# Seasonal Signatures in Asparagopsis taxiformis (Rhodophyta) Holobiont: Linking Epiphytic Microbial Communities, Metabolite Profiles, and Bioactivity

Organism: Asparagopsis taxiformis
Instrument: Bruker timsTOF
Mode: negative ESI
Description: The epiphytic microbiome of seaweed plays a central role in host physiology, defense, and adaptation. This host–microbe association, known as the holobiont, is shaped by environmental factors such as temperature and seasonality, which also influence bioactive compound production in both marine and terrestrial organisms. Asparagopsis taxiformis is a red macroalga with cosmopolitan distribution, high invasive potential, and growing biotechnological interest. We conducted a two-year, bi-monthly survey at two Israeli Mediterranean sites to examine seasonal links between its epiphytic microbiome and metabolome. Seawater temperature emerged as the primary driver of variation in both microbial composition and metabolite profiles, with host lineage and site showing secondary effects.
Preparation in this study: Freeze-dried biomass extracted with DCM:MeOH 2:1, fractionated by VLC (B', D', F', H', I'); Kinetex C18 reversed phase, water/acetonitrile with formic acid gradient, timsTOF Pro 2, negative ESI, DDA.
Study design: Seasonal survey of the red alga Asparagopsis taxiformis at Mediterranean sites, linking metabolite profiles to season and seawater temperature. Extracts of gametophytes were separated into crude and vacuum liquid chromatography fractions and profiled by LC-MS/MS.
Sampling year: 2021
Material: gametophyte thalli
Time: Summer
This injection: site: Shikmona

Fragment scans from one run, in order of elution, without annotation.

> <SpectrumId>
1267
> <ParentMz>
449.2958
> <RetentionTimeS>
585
#mz int
126.9042 155
363.1846 999
364.1885 388
405.2875 102
433.2647 711
434.2562 249
434.2697 260
$$$$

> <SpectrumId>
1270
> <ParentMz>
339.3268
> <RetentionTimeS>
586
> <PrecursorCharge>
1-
#mz int
295.2653 51
339.3266 999
$$$$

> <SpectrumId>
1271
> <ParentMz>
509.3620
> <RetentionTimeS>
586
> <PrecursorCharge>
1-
#mz int
126.9040 999
363.1839 619
$$$$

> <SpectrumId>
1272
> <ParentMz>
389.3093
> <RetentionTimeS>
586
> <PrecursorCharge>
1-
#mz int
329.2893 999
330.2909 494
$$$$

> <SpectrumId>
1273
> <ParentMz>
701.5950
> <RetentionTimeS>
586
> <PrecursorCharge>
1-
#mz int
126.9046 34
312.2910 161
476.2775 38
641.5709 999
642.5747 524
643.5740 126
$$$$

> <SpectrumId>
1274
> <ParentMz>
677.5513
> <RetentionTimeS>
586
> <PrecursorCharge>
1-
#mz int
126.9055 999
$$$$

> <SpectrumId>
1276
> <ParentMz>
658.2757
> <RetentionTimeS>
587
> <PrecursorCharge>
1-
#mz int
126.9045 396
284.2579 999
312.2861 475
501.5579 425
593.2903 366
$$$$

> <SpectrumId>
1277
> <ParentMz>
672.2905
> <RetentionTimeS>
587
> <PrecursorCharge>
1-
#mz int
198.9996 70
282.2800 245
283.2830 62
284.2575 999
285.2634 219
305.0048 83
339.3279 238
340.3273 197
428.2451 83
429.2388 67
448.2425 88
468.2524 185
488.2568 213
611.3273 90
$$$$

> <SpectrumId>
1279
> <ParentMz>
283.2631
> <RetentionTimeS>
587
#mz int
283.2651 999
$$$$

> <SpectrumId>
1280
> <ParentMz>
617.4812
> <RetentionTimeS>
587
#mz int
112.9860 177
126.9058 780
363.1853 864
364.1854 362
531.3690 711
532.3721 321
533.3781 223
601.4463 999
602.4491 595
617.4797 530
$$$$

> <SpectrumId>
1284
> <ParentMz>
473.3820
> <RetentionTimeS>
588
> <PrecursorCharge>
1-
#mz int
457.3544 121
473.3832 999
$$$$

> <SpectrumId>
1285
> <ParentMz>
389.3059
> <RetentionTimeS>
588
#mz int
329.2896 999
$$$$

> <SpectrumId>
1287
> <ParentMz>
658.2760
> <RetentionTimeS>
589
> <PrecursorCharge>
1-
#mz int
126.9040 275
140.0312 187
284.2573 999
312.2901 318
448.2343 210
468.2453 191
611.3353 215
$$$$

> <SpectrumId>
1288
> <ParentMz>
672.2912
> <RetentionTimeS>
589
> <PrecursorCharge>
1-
#mz int
126.9052 40
216.9882 46
264.9935 54
282.2804 44
283.2850 66
284.2591 999
285.2608 157
340.3282 94
365.3376 41
408.2312 126
428.2340 70
448.2438 166
449.2476 54
468.2433 135
488.2551 140
489.2554 65
490.2457 42
513.2388 64
593.3225 41
$$$$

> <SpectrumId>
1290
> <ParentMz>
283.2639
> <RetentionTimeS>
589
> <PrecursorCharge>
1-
#mz int
283.2621 999
$$$$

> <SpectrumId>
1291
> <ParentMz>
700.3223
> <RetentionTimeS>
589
#mz int
312.2899 372
313.2944 72
476.2748 73
477.2766 38
496.2833 32
641.5720 999
642.5746 257
$$$$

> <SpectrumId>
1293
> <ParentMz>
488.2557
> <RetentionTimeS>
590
#mz int
126.9058 999
$$$$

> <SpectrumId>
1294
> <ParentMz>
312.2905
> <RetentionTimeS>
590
#mz int
239.2393 999
$$$$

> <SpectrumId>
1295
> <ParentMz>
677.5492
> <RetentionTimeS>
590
#mz int
126.9050 999
$$$$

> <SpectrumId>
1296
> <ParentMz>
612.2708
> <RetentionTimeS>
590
#mz int
126.9066 108
281.2482 310
283.2623 491
533.3497 999
533.3758 111
534.3524 624
$$$$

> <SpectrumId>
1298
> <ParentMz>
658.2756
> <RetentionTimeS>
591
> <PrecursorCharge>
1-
#mz int
126.9038 231
284.2569 537
312.2885 999
313.2852 343
313.2961 431
320.9963 237
488.2527 462
$$$$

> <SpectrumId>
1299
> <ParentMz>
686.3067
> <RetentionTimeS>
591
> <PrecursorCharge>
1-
#mz int
312.2874 201
357.2794 71
641.5695 999
642.5756 243
$$$$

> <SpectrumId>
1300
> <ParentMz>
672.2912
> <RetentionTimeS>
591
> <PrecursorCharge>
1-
#mz int
282.2810 56
284.2591 999
285.2612 59
339.3236 120
340.3203 46
360.0014 36
405.0328 51
408.2314 39
428.2376 78
448.2432 199
468.2482 97
469.2532 43
488.2542 160
552.2461 32
611.3319 37
612.3300 37
$$$$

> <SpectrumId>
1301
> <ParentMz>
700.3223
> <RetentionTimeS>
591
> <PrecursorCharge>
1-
#mz int
312.2903 476
313.2961 60
476.2746 57
496.2820 77
497.2831 33
516.2869 61
641.5712 999
642.5753 277
$$$$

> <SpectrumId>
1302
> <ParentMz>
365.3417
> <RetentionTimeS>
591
#mz int
219.0874 270
289.1674 88
305.1949 550
306.1992 92
365.3395 999
$$$$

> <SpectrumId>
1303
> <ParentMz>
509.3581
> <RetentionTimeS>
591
#mz int
126.9060 738
269.2483 569
305.1954 630
433.2567 999
$$$$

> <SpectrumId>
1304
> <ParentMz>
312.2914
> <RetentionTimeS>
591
#mz int
187.4971 999
$$$$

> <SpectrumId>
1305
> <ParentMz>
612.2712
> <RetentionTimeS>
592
#mz int
122.9664 49
281.2341 50
281.2469 95
283.2640 999
284.2673 59
472.2774 83
533.3487 473
533.3768 45
534.3516 205
535.3336 48
594.3213 67
$$$$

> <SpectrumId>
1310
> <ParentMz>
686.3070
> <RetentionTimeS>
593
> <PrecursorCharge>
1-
#mz int
126.9058 73
312.2899 240
313.2836 55
313.2930 76
456.2655 60
476.2738 113
516.2830 96
570.5507 75
641.5712 999
642.5736 297
$$$$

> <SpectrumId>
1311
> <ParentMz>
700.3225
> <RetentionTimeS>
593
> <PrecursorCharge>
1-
#mz int
216.9892 34
284.9991 37
312.2915 761
313.2929 140
456.2705 53
476.2751 134
477.2728 32
496.2784 81
516.2837 89
540.2689 33
641.5728 999
642.5719 331
$$$$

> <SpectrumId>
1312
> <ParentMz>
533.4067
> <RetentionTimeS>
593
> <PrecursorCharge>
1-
#mz int
126.9048 36
473.3827 999
474.3867 309
475.3830 77
$$$$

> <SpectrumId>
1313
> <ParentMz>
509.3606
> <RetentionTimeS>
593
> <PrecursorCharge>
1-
#mz int
126.9064 999
145.0307 588
$$$$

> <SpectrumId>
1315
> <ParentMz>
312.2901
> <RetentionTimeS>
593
#mz int
311.2954 999
$$$$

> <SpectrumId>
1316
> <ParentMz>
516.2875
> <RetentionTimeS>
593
#mz int
100.0397 948
141.0932 999
$$$$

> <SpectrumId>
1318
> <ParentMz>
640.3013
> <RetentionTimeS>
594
#mz int
126.9053 285
161.0998 999
162.1014 236
274.1451 197
$$$$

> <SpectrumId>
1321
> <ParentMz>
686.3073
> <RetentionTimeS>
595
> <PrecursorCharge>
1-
#mz int
126.9036 83
283.2612 54
298.2723 68
312.2823 160
312.2921 233
324.2537 45
516.2759 110
516.2920 69
544.9999 47
641.5720 999
642.5750 203
$$$$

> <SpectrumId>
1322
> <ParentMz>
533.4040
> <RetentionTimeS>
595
#mz int
126.9053 59
473.3844 999
474.3860 346
475.3871 104
$$$$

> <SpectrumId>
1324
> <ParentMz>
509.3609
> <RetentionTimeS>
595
#mz int
126.9045 999
$$$$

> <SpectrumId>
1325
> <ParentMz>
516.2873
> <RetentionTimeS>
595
#mz int
126.9058 999
$$$$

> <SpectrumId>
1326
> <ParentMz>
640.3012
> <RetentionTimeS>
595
#mz int
126.9042 312
161.1005 999
162.1037 245
283.2647 164
381.3121 190
382.3177 202
$$$$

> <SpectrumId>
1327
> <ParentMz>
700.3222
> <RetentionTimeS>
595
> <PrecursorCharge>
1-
#mz int
305.0028 52
312.2904 695
313.2944 191
456.2708 71
476.2744 107
496.2797 106
497.2816 40
516.2910 46
641.5722 999
642.5765 283
$$$$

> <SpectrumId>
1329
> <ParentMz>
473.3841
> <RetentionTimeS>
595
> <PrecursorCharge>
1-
#mz int
387.2730 107
473.3843 999
$$$$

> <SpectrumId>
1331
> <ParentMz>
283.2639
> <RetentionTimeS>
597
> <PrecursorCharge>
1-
#mz int
265.2570 8
283.2638 999
$$$$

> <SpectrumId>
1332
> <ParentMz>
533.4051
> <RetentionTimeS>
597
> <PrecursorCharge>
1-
#mz int
126.9046 46
473.3834 999
474.3882 365
475.3861 91
$$$$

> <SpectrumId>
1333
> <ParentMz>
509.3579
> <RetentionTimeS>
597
#mz int
126.9051 999
363.1779 616
433.2608 833
$$$$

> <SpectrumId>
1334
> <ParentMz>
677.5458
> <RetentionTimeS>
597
#mz int
126.9044 999
$$$$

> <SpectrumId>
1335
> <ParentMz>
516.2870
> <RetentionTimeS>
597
#mz int
145.0483 706
473.3879 999
$$$$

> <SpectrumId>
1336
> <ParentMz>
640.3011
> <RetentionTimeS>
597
#mz int
126.9045 163
145.0670 144
161.1001 999
283.2669 329
312.0638 181
$$$$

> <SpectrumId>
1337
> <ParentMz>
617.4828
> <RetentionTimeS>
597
#mz int
126.9052 355
283.2655 515
284.2666 389
350.0721 187
363.1884 953
364.1860 393
365.1824 294
531.3735 999
532.3705 545
533.3820 164
601.4498 679
602.4477 195
602.4675 156
617.4844 469
$$$$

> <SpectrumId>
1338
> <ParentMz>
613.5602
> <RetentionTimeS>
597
#mz int
283.2635 999
284.2673 144
533.3509 51
534.3552 38
$$$$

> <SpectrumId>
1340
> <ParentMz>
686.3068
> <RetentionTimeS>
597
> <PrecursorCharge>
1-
#mz int
118.9936 43
126.9079 44
312.2910 414
324.2512 45
325.0066 43
329.2861 44
357.2833 40
456.2689 82
476.2769 68
496.2806 81
516.2881 49
641.5710 999
642.5690 280
$$$$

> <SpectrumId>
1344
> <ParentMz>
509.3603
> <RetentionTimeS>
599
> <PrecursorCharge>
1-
#mz int
126.9057 771
152.9664 701
363.1808 999
433.2577 981
$$$$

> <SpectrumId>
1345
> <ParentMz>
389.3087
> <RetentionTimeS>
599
#mz int
329.2846 999
330.2888 753
$$$$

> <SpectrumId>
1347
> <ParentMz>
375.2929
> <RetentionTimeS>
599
#mz int
316.1101 999
$$$$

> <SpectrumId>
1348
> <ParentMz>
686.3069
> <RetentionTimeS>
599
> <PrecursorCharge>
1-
#mz int
126.9059 76
312.2908 241
313.2921 107
324.2581 37
357.2794 63
436.2600 40
496.2820 100
516.2857 44
641.5733 999
642.5732 247
$$$$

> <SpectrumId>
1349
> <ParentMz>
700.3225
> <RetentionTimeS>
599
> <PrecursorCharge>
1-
#mz int
305.0004 47
312.2898 713
313.2927 145
426.2800 32
456.2695 36
476.2757 125
477.2786 41
496.2779 87
516.2858 89
540.2712 47
641.5710 999
642.5742 425
$$$$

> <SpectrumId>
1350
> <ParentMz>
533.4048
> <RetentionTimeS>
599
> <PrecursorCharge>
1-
#mz int
126.9038 51
473.3837 999
474.3864 397
475.3873 75
$$$$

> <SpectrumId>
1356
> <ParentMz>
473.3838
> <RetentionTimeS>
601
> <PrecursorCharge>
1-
#mz int
457.3532 288
473.3834 999
$$$$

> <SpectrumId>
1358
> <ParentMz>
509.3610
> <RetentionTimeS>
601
#mz int
126.9051 999
363.1829 793
364.1878 650
433.2567 777
$$$$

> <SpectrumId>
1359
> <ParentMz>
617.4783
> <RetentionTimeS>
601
#mz int
126.9039 146
283.2668 178
363.1836 999
364.1858 312
531.3732 642
532.3739 190
601.4503 809
602.4526 395
603.4446 208
617.4831 422
$$$$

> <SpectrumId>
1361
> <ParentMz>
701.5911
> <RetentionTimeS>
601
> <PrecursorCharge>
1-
#mz int
312.2902 462
313.2932 128
456.2666 63
476.2753 48
496.2781 76
497.2834 40
516.2835 68
641.5715 999
642.5749 538
643.5704 124
$$$$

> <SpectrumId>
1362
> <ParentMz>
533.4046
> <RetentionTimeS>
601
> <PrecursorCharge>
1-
#mz int
126.9045 55
473.3844 999
474.3866 389
475.3858 101
$$$$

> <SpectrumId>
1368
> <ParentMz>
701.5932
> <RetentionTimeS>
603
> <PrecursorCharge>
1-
#mz int
312.2907 369
313.2937 97
456.2682 35
476.2728 35
496.2784 45
641.5710 999
642.5743 448
643.5743 114
$$$$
